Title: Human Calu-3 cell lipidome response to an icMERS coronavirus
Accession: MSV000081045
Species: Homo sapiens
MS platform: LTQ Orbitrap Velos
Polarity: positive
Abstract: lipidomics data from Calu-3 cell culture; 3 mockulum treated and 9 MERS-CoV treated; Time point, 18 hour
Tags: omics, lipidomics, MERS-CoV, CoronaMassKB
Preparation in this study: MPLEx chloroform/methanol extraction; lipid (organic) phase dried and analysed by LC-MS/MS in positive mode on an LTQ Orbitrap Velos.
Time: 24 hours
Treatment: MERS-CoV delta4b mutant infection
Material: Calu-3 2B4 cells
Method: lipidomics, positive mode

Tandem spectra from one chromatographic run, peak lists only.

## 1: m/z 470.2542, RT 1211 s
216.9337 : 100 | 270.2419 : 1 | 276.2160 : 7 | 277.0140 : 4 | 303.2174 : 1 | 344.1319 : 1 | 410.2919 : 2 | 434.4182 : 1 | 451.4348 : 2 | 452.3223 : 6 | 453.2986 : 3

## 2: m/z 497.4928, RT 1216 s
184.1098 : 3 | 203.0699 : 2 | 213.1387 : 3 | 220.2404 : 2 | 242.2229 : 25 | 243.2231 : 50 | 244.2041 : 19 | 254.2199 : 56 | 255.2026 : 100 | 256.2248 : 54 | 297.2732 : 3 | 365.3279 : 2 | 409.3111 : 3 | 423.3203 : 2 | 437.4081 : 5 | 439.3239 : 2 | 441.3148 : 10 | 461.3867 : 3 | 465.4137 : 3 | 479.4213 : 31 | 480.4454 : 8 | 481.2268 : 2

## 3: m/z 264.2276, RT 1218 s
109.0548 : 7 | 121.0754 : 6 | 123.1087 : 13 | 133.0491 : 5 | 135.1001 : 24 | 137.0778 : 6 | 148.9869 : 15 | 150.1428 : 6 | 151.1331 : 11 | 152.1320 : 7 | 161.0262 : 11 | 163.1892 : 13 | 165.0609 : 13 | 166.1129 : 5 | 175.0445 : 25 | 176.1194 : 7 | 180.1862 : 6 | 189.1027 : 6 | 194.1876 : 11 | 208.1941 : 12 | 245.1874 : 100 | 246.2328 : 60

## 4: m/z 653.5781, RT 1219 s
219.2130 : 7 | 220.2026 : 8 | 277.1123 : 4 | 367.2031 : 5 | 369.1323 : 16 | 400.3238 : 10 | 526.3500 : 5 | 527.3422 : 5 | 541.1115 : 6 | 565.5396 : 3 | 568.3949 : 7 | 569.2318 : 5 | 579.4252 : 4 | 593.4787 : 9 | 595.3259 : 10 | 596.3559 : 11 | 597.2812 : 100 | 598.3570 : 20 | 625.5433 : 6 | 635.4096 : 21 | 636.4977 : 11 | 641.1248 : 5

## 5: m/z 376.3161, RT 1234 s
208.0717 : 3 | 223.1178 : 8 | 274.2955 : 7 | 279.1340 : 4 | 293.2998 : 4 | 302.2436 : 14 | 313.2018 : 3 | 316.1938 : 100 | 317.2343 : 8 | 318.3257 : 7 | 319.1451 : 4 | 320.2690 : 7 | 321.0705 : 80 | 330.3618 : 5 | 333.3135 : 3 | 340.1686 : 4 | 358.2877 : 31 | 359.2470 : 21 | 360.1904 : 6

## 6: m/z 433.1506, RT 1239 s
147.0627 : 1 | 159.0141 : 2 | 187.0464 : 2 | 192.9783 : 1 | 215.1000 : 11 | 223.0104 : 9 | 226.9999 : 1 | 241.1742 : 1 | 243.2249 : 1 | 244.9823 : 10 | 271.2327 : 9 | 279.1279 : 29 | 321.0464 : 28 | 335.1730 : 72 | 375.8928 : 1 | 377.1297 : 100 | 377.8751 : 1 | 415.3433 : 2 | 416.3757 : 3

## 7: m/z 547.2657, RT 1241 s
220.9722 : 7 | 292.2981 : 22 | 293.2997 : 20 | 335.3849 : 6 | 427.4885 : 8 | 435.4464 : 8 | 441.4886 : 10 | 445.3991 : 12 | 459.5423 : 16 | 471.5069 : 22 | 473.2133 : 11 | 486.4363 : 7 | 487.3481 : 13 | 488.3809 : 8 | 489.4188 : 23 | 490.5175 : 45 | 491.3588 : 100 | 504.3841 : 7 | 528.5511 : 22 | 529.4655 : 94 | 530.4744 : 49 | 538.4089 : 15

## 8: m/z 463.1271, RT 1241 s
96.0529 : 38 | 103.1268 : 37 | 111.9385 : 37 | 123.1164 : 50 | 128.9531 : 100 | 148.9816 : 37 | 151.0363 : 39 | 181.8432 : 35 | 188.7766 : 35 | 210.1834 : 42 | 279.2874 : 37 | 403.3178 : 64 | 404.3137 : 49 | 405.3325 : 80

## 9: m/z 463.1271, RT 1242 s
179.1123 : 5 | 255.1314 : 17 | 287.2861 : 6 | 297.2662 : 5 | 305.1187 : 13 | 318.2359 : 5 | 319.3196 : 4 | 335.3942 : 5 | 363.4362 : 6 | 377.9660 : 9 | 381.1359 : 8 | 389.0648 : 6 | 403.2948 : 30 | 404.3895 : 18 | 405.4000 : 24 | 417.4452 : 8 | 419.2340 : 6 | 420.2160 : 5 | 426.9216 : 5 | 444.3197 : 20 | 445.3928 : 100 | 446.2373 : 48

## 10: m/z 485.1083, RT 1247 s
133.0448 : 18 | 235.1638 : 3 | 242.2010 : 76 | 243.2104 : 100 | 244.1950 : 24 | 279.1966 : 3 | 285.1908 : 2 | 333.3068 : 2 | 337.2623 : 2 | 351.1813 : 8 | 352.3239 : 2 | 358.3125 : 3 | 359.3267 : 2 | 411.3021 : 3 | 425.4102 : 5 | 427.2549 : 7 | 428.2797 : 3 | 429.2371 : 3 | 441.2062 : 3 | 466.4530 : 11 | 467.3333 : 27 | 468.2962 : 10

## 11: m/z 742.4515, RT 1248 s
392.2195 : 18 | 407.9223 : 18 | 431.4811 : 21 | 488.5197 : 45 | 556.3691 : 17 | 602.0712 : 25 | 620.3760 : 22 | 630.8309 : 24 | 639.3035 : 28 | 657.3523 : 73 | 658.3837 : 45 | 666.3881 : 18 | 683.3666 : 24 | 684.4412 : 45 | 685.6334 : 33 | 686.4615 : 22 | 698.2917 : 69 | 699.5110 : 33 | 720.0008 : 20 | 723.6121 : 18 | 724.5833 : 86 | 725.5439 : 100

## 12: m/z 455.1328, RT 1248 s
120.0602 : 3 | 128.9528 : 7 | 151.1393 : 3 | 223.8985 : 3 | 304.1167 : 3 | 455.1339 : 100

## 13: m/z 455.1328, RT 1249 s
199.1641 : 14 | 213.1697 : 24 | 243.2234 : 8 | 285.2645 : 10 | 311.3070 : 7 | 313.3625 : 7 | 367.3308 : 14 | 370.3155 : 6 | 373.3045 : 7 | 375.3027 : 16 | 381.3316 : 12 | 395.3606 : 24 | 397.4525 : 16 | 399.3147 : 14 | 409.4987 : 10 | 419.3859 : 15 | 423.4509 : 9 | 436.7868 : 24 | 437.5041 : 81 | 438.4629 : 20 | 446.0439 : 9 | 446.9811 : 100

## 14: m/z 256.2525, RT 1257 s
110.1115 : 2 | 123.1441 : 3 | 124.0948 : 2 | 125.1294 : 2 | 128.0152 : 2 | 129.0743 : 3 | 136.1265 : 2 | 137.0857 : 2 | 142.1577 : 3 | 143.0742 : 3 | 156.1049 : 2 | 157.1149 : 3 | 171.1055 : 3 | 185.1972 : 2 | 199.2496 : 3 | 200.1928 : 2 | 219.2152 : 9 | 220.2217 : 37 | 221.2114 : 55 | 238.2459 : 67 | 239.2282 : 100 | 240.0439 : 2

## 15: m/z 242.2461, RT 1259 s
57.0517 : 9 | 71.0983 : 12 | 74.0304 : 10 | 83.1129 : 17 | 83.9507 : 4 | 88.0917 : 100 | 100.1068 : 11 | 102.0100 : 92 | 104.0464 : 5 | 111.0962 : 5 | 128.1403 : 4 | 135.0576 : 4 | 142.1353 : 7 | 144.0829 : 22 | 153.2025 : 5 | 158.1835 : 9 | 165.2155 : 4 | 187.2185 : 4 | 195.1833 : 9 | 200.2525 : 14 | 223.1980 : 14 | 224.2288 : 18

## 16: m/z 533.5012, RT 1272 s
179.2002 : 1 | 219.1740 : 2 | 237.1555 : 2 | 245.1881 : 6 | 254.2369 : 48 | 263.3197 : 13 | 280.2538 : 100 | 281.0270 : 1 | 473.4301 : 2 | 489.3212 : 1 | 515.4971 : 8 | 516.4835 : 3 | 525.1784 : 3

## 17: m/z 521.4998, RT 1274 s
242.2209 : 14 | 245.2065 : 6 | 263.2177 : 13 | 280.2513 : 100 | 281.1119 : 1 | 461.3736 : 2 | 463.3657 : 1 | 485.4834 : 2 | 486.2881 : 2 | 503.4387 : 6 | 504.3670 : 2

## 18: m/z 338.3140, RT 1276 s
102.0356 : 19 | 128.9528 : 24 | 130.1114 : 18 | 135.1148 : 22 | 157.9896 : 24 | 172.0059 : 100 | 186.0218 : 63 | 200.0367 : 27 | 212.0377 : 69 | 226.0517 : 45 | 228.0704 : 17 | 240.0682 : 25 | 245.0679 : 17 | 258.0752 : 24 | 268.1015 : 19 | 282.1133 : 22 | 282.2122 : 42 | 296.1332 : 22 | 296.2944 : 20 | 299.9247 : 22 | 320.2813 : 17 | 336.1642 : 27

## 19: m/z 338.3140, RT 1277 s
157.9910 : 8 | 186.0791 : 9 | 209.1768 : 9 | 211.9657 : 19 | 214.2558 : 9 | 226.1320 : 9 | 228.1549 : 10 | 240.0932 : 19 | 242.1780 : 9 | 251.1350 : 8 | 254.0685 : 15 | 268.1686 : 18 | 278.2980 : 16 | 279.1652 : 14 | 280.2427 : 13 | 282.2501 : 19 | 296.1839 : 26 | 303.2751 : 31 | 310.3164 : 12 | 320.2868 : 100 | 321.3156 : 61 | 336.2906 : 10

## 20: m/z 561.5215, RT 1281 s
166.0935 : 1 | 185.1734 : 1 | 245.2117 : 5 | 246.2263 : 9 | 247.2864 : 3 | 263.2265 : 11 | 264.2314 : 17 | 265.2144 : 7 | 280.2805 : 54 | 281.2761 : 100 | 282.2525 : 53 | 501.5188 : 1 | 543.4921 : 1

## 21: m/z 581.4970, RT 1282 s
265.2264 : 4 | 302.0773 : 13 | 435.2933 : 4 | 441.2129 : 28 | 442.1754 : 10 | 464.3831 : 4 | 483.4935 : 6 | 484.3341 : 8 | 493.4121 : 5 | 507.4574 : 8 | 510.3170 : 5 | 511.7740 : 4 | 521.3706 : 26 | 522.4979 : 6 | 523.5813 : 4 | 525.1949 : 7 | 538.5089 : 4 | 545.4791 : 4 | 563.3932 : 31 | 564.4097 : 21 | 565.1285 : 8 | 581.4922 : 100

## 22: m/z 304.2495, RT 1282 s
95.0298 : 5 | 122.0877 : 5 | 143.9354 : 4 | 287.2300 : 5 | 288.9489 : 5 | 304.2487 : 100

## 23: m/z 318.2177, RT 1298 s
123.9784 : 6 | 161.2015 : 5 | 163.1322 : 5 | 177.1534 : 6 | 180.0529 : 6 | 191.2393 : 8 | 192.2256 : 10 | 199.0998 : 5 | 203.2254 : 8 | 204.1773 : 7 | 206.1809 : 6 | 208.2517 : 9 | 217.2355 : 7 | 261.1914 : 6 | 262.2356 : 9 | 275.9089 : 23 | 282.0407 : 17 | 283.1551 : 16 | 286.2950 : 13 | 290.2209 : 12 | 300.2384 : 100 | 301.1813 : 52

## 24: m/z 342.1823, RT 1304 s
163.1494 : 11 | 230.1479 : 7 | 232.1295 : 10 | 244.0484 : 9 | 245.1942 : 12 | 246.0233 : 39 | 261.1793 : 20 | 270.0610 : 7 | 276.2672 : 7 | 278.3241 : 33 | 282.2857 : 8 | 283.3491 : 8 | 284.1564 : 8 | 285.1530 : 19 | 286.1281 : 13 | 299.3060 : 18 | 300.2086 : 10 | 313.3501 : 13 | 324.3092 : 100 | 325.2432 : 18 | 327.2107 : 7 | 340.1677 : 11

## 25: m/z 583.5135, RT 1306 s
219.1404 : 86 | 280.2432 : 39 | 304.0669 : 85 | 349.1115 : 20 | 371.2812 : 19 | 395.2817 : 17 | 399.3418 : 22 | 442.8279 : 24 | 443.7849 : 64 | 460.4203 : 99 | 481.1783 : 22 | 485.3242 : 28 | 486.3181 : 46 | 495.3020 : 24 | 498.3224 : 40 | 509.2976 : 45 | 523.3644 : 73 | 524.3782 : 20 | 525.3329 : 20 | 551.3044 : 18 | 565.3149 : 100 | 566.3282 : 76

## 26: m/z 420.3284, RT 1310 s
171.0564 : 55 | 266.2554 : 15 | 401.1780 : 1 | 403.2304 : 100

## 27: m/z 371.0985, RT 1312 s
91.0567 : 1 | 95.0857 : 1 | 116.9674 : 10 | 149.0443 : 7 | 159.0150 : 1 | 195.0354 : 56 | 223.0624 : 1 | 266.2827 : 3 | 266.9981 : 96 | 268.9487 : 4 | 268.9763 : 5 | 281.0500 : 14 | 285.0086 : 97 | 299.0604 : 5 | 310.9955 : 2 | 324.2694 : 2 | 329.0077 : 2 | 339.0371 : 4 | 355.0684 : 100

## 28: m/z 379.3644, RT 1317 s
121.0611 : 3 | 189.1730 : 6 | 203.1225 : 7 | 205.2146 : 4 | 245.2931 : 5 | 251.2854 : 4 | 259.2936 : 5 | 269.1968 : 18 | 277.1860 : 3 | 287.2159 : 87 | 291.1541 : 5 | 295.0762 : 4 | 305.2731 : 10 | 309.3431 : 3 | 318.2722 : 3 | 319.2106 : 30 | 320.2185 : 3 | 321.1982 : 6 | 323.2278 : 3 | 343.3709 : 6 | 361.3304 : 100 | 362.3416 : 4

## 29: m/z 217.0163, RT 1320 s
95.0614 : 3 | 105.0508 : 6 | 109.1011 : 2 | 111.1112 : 4 | 117.0448 : 3 | 119.0447 : 35 | 121.0431 : 5 | 128.9462 : 3 | 131.1018 : 4 | 133.0161 : 100 | 145.0872 : 2 | 147.0300 : 75 | 155.0556 : 16 | 157.0789 : 25 | 157.9818 : 5 | 161.0540 : 54 | 173.1620 : 16 | 175.0584 : 28 | 175.9429 : 5 | 189.1805 : 12 | 199.1395 : 21 | 200.1722 : 2

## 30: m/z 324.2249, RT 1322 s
97.0946 : 5 | 111.0543 : 5 | 123.0154 : 6 | 170.1931 : 10 | 198.1797 : 7 | 212.2158 : 19 | 226.1766 : 14 | 234.2305 : 7 | 240.2188 : 19 | 254.2397 : 16 | 264.2299 : 11 | 265.1621 : 12 | 266.3104 : 16 | 267.2176 : 7 | 268.2303 : 22 | 278.2924 : 5 | 282.3428 : 28 | 288.2094 : 8 | 296.2717 : 15 | 305.3346 : 7 | 306.1999 : 100 | 307.2878 : 30

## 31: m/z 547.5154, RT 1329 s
245.2168 : 7 | 251.2148 : 1 | 263.2302 : 15 | 268.2719 : 36 | 280.2478 : 100 | 529.5316 : 1 | 530.4834 : 1

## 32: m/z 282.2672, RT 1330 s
128.0261 : 2 | 136.0501 : 2 | 142.0784 : 2 | 149.0720 : 2 | 150.0913 : 3 | 151.0678 : 2 | 152.1000 : 2 | 156.0599 : 2 | 157.0888 : 2 | 166.1844 : 3 | 170.1283 : 2 | 171.1150 : 2 | 180.1191 : 2 | 185.1486 : 2 | 199.1689 : 2 | 222.2283 : 4 | 225.1932 : 2 | 245.2845 : 3 | 246.2338 : 45 | 247.2270 : 15 | 264.2690 : 100 | 265.2373 : 37

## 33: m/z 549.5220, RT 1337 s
233.2798 : 2 | 245.2054 : 4 | 246.2711 : 8 | 247.2184 : 3 | 252.2832 : 2 | 263.1922 : 7 | 264.2780 : 15 | 265.2676 : 5 | 268.2143 : 21 | 269.2288 : 40 | 270.2575 : 21 | 280.2659 : 56 | 281.2564 : 100 | 282.2495 : 62 | 461.4622 : 2 | 464.1946 : 2 | 486.2758 : 5 | 489.3812 : 3 | 491.3991 : 2 | 513.3903 : 2 | 531.4036 : 11 | 532.5191 : 5

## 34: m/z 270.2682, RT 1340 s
110.0960 : 2 | 115.0743 : 2 | 137.0434 : 2 | 143.0485 : 2 | 150.0521 : 2 | 151.0297 : 3 | 157.0574 : 1 | 164.1031 : 2 | 165.0952 : 2 | 171.1331 : 2 | 172.1402 : 2 | 179.1218 : 2 | 185.0693 : 2 | 186.1742 : 2 | 199.1845 : 1 | 200.1188 : 2 | 214.2219 : 2 | 233.1483 : 7 | 234.1642 : 8 | 235.1656 : 50 | 252.2201 : 14 | 253.2002 : 100

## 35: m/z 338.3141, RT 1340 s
95.0844 : 41 | 97.9943 : 32 | 102.0904 : 57 | 111.0261 : 33 | 123.1165 : 46 | 128.9532 : 57 | 130.1062 : 36 | 141.0898 : 34 | 172.0063 : 65 | 190.1882 : 38 | 200.0365 : 52 | 214.7587 : 40 | 257.0327 : 33 | 265.2485 : 35 | 268.7481 : 38 | 279.1196 : 32 | 296.2924 : 100 | 296.3286 : 58 | 303.3001 : 50 | 320.2912 : 49

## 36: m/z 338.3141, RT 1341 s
123.0023 : 7 | 163.1280 : 7 | 177.1684 : 10 | 186.0671 : 10 | 212.1666 : 12 | 226.2207 : 24 | 240.0613 : 11 | 242.0899 : 22 | 254.2236 : 20 | 264.3280 : 10 | 268.3016 : 9 | 270.2079 : 11 | 274.3450 : 6 | 278.2566 : 14 | 279.2574 : 11 | 281.2496 : 8 | 282.2697 : 13 | 296.1854 : 42 | 302.3461 : 13 | 303.3591 : 31 | 320.3698 : 100 | 321.2758 : 100

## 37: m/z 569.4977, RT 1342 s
290.0153 : 11 | 302.2895 : 19 | 381.4448 : 14 | 430.8231 : 18 | 434.6774 : 7 | 435.6824 : 13 | 449.3786 : 8 | 480.2486 : 6 | 484.1694 : 20 | 485.4081 : 24 | 488.2598 : 7 | 509.4296 : 24 | 511.4794 : 21 | 525.4712 : 6 | 526.4829 : 6 | 533.5652 : 9 | 534.7006 : 9 | 551.4313 : 73 | 552.4076 : 52 | 553.4939 : 23 | 560.5587 : 18 | 569.5043 : 100

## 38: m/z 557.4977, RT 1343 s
253.2176 : 9 | 280.2063 : 10 | 290.2888 : 12 | 291.1577 : 9 | 311.2174 : 9 | 385.1702 : 12 | 424.9716 : 9 | 469.3280 : 14 | 471.7815 : 10 | 497.4214 : 20 | 498.4925 : 21 | 499.3018 : 29 | 500.4177 : 11 | 501.3483 : 12 | 514.2302 : 11 | 521.1724 : 13 | 522.4785 : 28 | 523.5068 : 17 | 526.6156 : 9 | 539.4785 : 87 | 540.4225 : 100 | 548.1329 : 9

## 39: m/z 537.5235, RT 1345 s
233.1850 : 1 | 235.2528 : 1 | 251.2645 : 2 | 268.2610 : 55 | 269.2604 : 100 | 270.2268 : 53 | 281.1660 : 3 | 405.4171 : 2 | 419.4098 : 1 | 421.3133 : 1 | 449.2178 : 1 | 475.4246 : 2 | 477.4835 : 7 | 479.2669 : 4 | 491.4916 : 1 | 501.5270 : 1 | 504.1060 : 4 | 505.3765 : 2 | 519.4158 : 11 | 520.2600 : 13 | 521.2748 : 3

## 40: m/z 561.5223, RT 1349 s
245.1829 : 3 | 246.2165 : 7 | 247.2911 : 3 | 264.2360 : 13 | 265.2565 : 7 | 280.2441 : 56 | 281.2747 : 100 | 282.2601 : 53 | 283.1305 : 2 | 294.3094 : 2 | 311.3639 : 2 | 427.4608 : 2 | 487.4345 : 2 | 499.5359 : 2 | 501.4246 : 4 | 503.3926 : 2 | 517.6683 : 1 | 519.5002 : 1 | 526.6172 : 3 | 543.5459 : 16 | 544.5079 : 14 | 561.5157 : 19

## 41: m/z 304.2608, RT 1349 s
104.8796 : 5 | 109.0104 : 7 | 165.8280 : 6 | 173.0954 : 11 | 174.0991 : 16 | 201.1268 : 57 | 201.1796 : 6 | 202.1302 : 100 | 205.2606 : 6 | 220.1413 : 7 | 267.0422 : 7 | 282.1807 : 6 | 287.2368 : 14

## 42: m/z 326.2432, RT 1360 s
97.1289 : 2 | 111.0800 : 1 | 123.1028 : 1 | 137.1536 : 3 | 151.1698 : 2 | 165.1864 : 2 | 166.1407 : 1 | 193.2430 : 1 | 212.2446 : 1 | 235.2372 : 2 | 236.2771 : 1 | 252.2427 : 1 | 267.2813 : 13 | 281.2831 : 1 | 282.3511 : 2 | 290.2805 : 4 | 291.3578 : 3 | 298.3195 : 100 | 299.1852 : 1 | 307.2430 : 5 | 308.2967 : 36 | 309.2301 : 11

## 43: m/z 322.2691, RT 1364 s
123.1425 : 5 | 135.0885 : 6 | 137.0674 : 5 | 147.1677 : 7 | 148.9734 : 5 | 162.8771 : 6 | 164.1368 : 7 | 168.0422 : 7 | 209.1635 : 12 | 263.2487 : 10 | 264.1719 : 6 | 265.1895 : 8 | 277.3391 : 6 | 279.2066 : 12 | 286.2205 : 14 | 287.1860 : 11 | 288.2958 : 6 | 292.2263 : 8 | 294.3131 : 8 | 303.3290 : 16 | 304.2444 : 100 | 305.2818 : 79

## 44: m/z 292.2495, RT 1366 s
121.1017 : 10 | 124.0054 : 9 | 185.2178 : 10 | 257.2255 : 48 | 273.3276 : 12 | 274.2520 : 31 | 275.1970 : 13 | 275.2355 : 100

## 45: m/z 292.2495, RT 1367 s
109.1064 : 2 | 121.1442 : 2 | 126.0625 : 2 | 135.1112 : 2 | 152.0989 : 3 | 165.1218 : 4 | 173.2038 : 2 | 177.1897 : 4 | 189.2399 : 2 | 191.2434 : 4 | 196.1305 : 4 | 210.1813 : 2 | 222.2211 : 4 | 231.0095 : 3 | 233.2715 : 3 | 236.2609 : 3 | 247.2355 : 4 | 250.2405 : 3 | 257.3192 : 31 | 264.2330 : 2 | 274.2995 : 28 | 275.2145 : 100

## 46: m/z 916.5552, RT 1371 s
245.2266 : 1 | 263.2358 : 2 | 337.0250 : 1 | 393.0849 : 6 | 469.1161 : 1 | 525.1763 : 25 | 581.2408 : 100 | 637.3026 : 32

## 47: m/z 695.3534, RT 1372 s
237.0269 : 14 | 333.1840 : 18 | 439.1378 : 23 | 500.6035 : 12 | 503.5157 : 13 | 511.4312 : 12 | 548.5715 : 15 | 601.5338 : 14 | 605.8842 : 13 | 610.3232 : 48 | 622.4686 : 15 | 637.6251 : 61 | 639.4188 : 32 | 653.7899 : 13 | 656.3354 : 25 | 657.0270 : 55 | 658.2154 : 21 | 658.8836 : 61 | 676.6894 : 20 | 677.4740 : 14 | 678.7548 : 26 | 686.4690 : 100

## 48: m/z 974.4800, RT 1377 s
280.1058 : 2 | 335.1777 : 3 | 350.3295 : 5 | 351.3657 : 2 | 525.2324 : 4 | 562.4614 : 5 | 637.4144 : 100 | 639.2513 : 3 | 654.4406 : 21 | 655.6272 : 8 | 656.9199 : 12 | 659.4528 : 24 | 730.0182 : 6 | 938.6051 : 4

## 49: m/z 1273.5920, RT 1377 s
94.8715 : 2 | 123.1189 : 2 | 146.0858 : 1 | 159.1746 : 2 | 159.8882 : 2 | 223.9129 : 2 | 337.0214 : 4 | 393.0864 : 7 | 492.1473 : 2 | 525.1776 : 28 | 581.2407 : 100 | 637.3034 : 26 | 637.5598 : 2 | 639.3842 : 2 | 770.9453 : 2 | 778.5282 : 2 | 920.5428 : 2 | 979.1374 : 2 | 1009.7302 : 2 | 1052.0974 : 2 | 1165.3292 : 2 | 1190.8033 : 2

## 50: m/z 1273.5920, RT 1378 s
469.1194 : 3 | 525.1942 : 15 | 581.2681 : 39 | 637.3044 : 100 | 637.9791 : 3

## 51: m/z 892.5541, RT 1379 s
256.2625 : 13 | 337.0225 : 2 | 393.0851 : 7 | 469.1141 : 2 | 525.1775 : 24 | 581.2407 : 100 | 637.3029 : 29

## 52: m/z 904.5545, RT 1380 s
251.2363 : 1 | 268.2626 : 3 | 337.0226 : 2 | 393.0849 : 6 | 469.1163 : 2 | 525.1777 : 23 | 581.2409 : 100 | 637.3029 : 30

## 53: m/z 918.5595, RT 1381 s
147.1165 : 5 | 239.0463 : 4 | 240.0489 : 2 | 295.1088 : 2 | 337.0225 : 20 | 338.0260 : 10 | 339.0272 : 4 | 393.0850 : 29 | 394.0883 : 22 | 395.0900 : 10 | 469.1146 : 7 | 470.1198 : 8 | 471.1223 : 4 | 525.1781 : 28 | 526.1811 : 48 | 527.1837 : 32 | 581.2405 : 40 | 582.2438 : 100 | 583.2464 : 81 | 637.3008 : 2 | 638.3058 : 7 | 639.3094 : 8

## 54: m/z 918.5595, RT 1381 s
263.1648 : 1 | 280.2398 : 5 | 281.2375 : 4 | 282.2470 : 2 | 581.2984 : 2 | 582.3299 : 4 | 583.3179 : 3 | 637.4280 : 33 | 638.4066 : 95 | 639.3414 : 100

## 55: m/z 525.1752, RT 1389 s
239.8491 : 7 | 413.7157 : 8 | 469.5118 : 100

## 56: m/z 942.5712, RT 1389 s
95.0849 : 2 | 109.1007 : 1 | 147.1164 : 4 | 189.1632 : 2 | 239.0460 : 4 | 289.2523 : 1 | 295.1077 : 2 | 337.0225 : 22 | 393.0848 : 32 | 469.1156 : 11 | 525.1776 : 56 | 581.2405 : 100 | 637.3024 : 8

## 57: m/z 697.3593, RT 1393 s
134.9333 : 2 | 137.8854 : 2 | 159.8913 : 2 | 307.1446 : 2 | 309.9880 : 2 | 340.0013 : 2 | 342.6536 : 2 | 361.7437 : 2 | 444.7293 : 2 | 465.3275 : 2 | 525.1741 : 10 | 533.4726 : 2 | 581.2407 : 100 | 599.5013 : 2 | 635.9796 : 2 | 637.3020 : 85 | 647.2095 : 2 | 659.2853 : 10 | 660.2943 : 2

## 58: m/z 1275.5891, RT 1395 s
469.1230 : 3 | 470.1791 : 3 | 471.1316 : 1 | 525.2363 : 13 | 526.2377 : 13 | 527.2410 : 6 | 581.2879 : 33 | 582.2849 : 40 | 583.2589 : 19 | 637.3461 : 63 | 638.3577 : 100 | 639.3533 : 65 | 640.1801 : 1

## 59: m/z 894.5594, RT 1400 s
256.2114 : 1 | 257.2479 : 1 | 581.3052 : 1 | 582.3100 : 2 | 583.3403 : 2 | 637.4806 : 24 | 638.4457 : 92 | 639.3245 : 100 | 639.9709 : 3 | 659.3641 : 2

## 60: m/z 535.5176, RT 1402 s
233.1933 : 2 | 245.1375 : 4 | 256.1953 : 12 | 263.1357 : 12 | 268.1989 : 34 | 280.2000 : 100 | 461.3133 : 1 | 475.3728 : 2 | 503.1194 : 3 | 517.4288 : 8 | 518.5195 : 6 | 519.1960 : 4
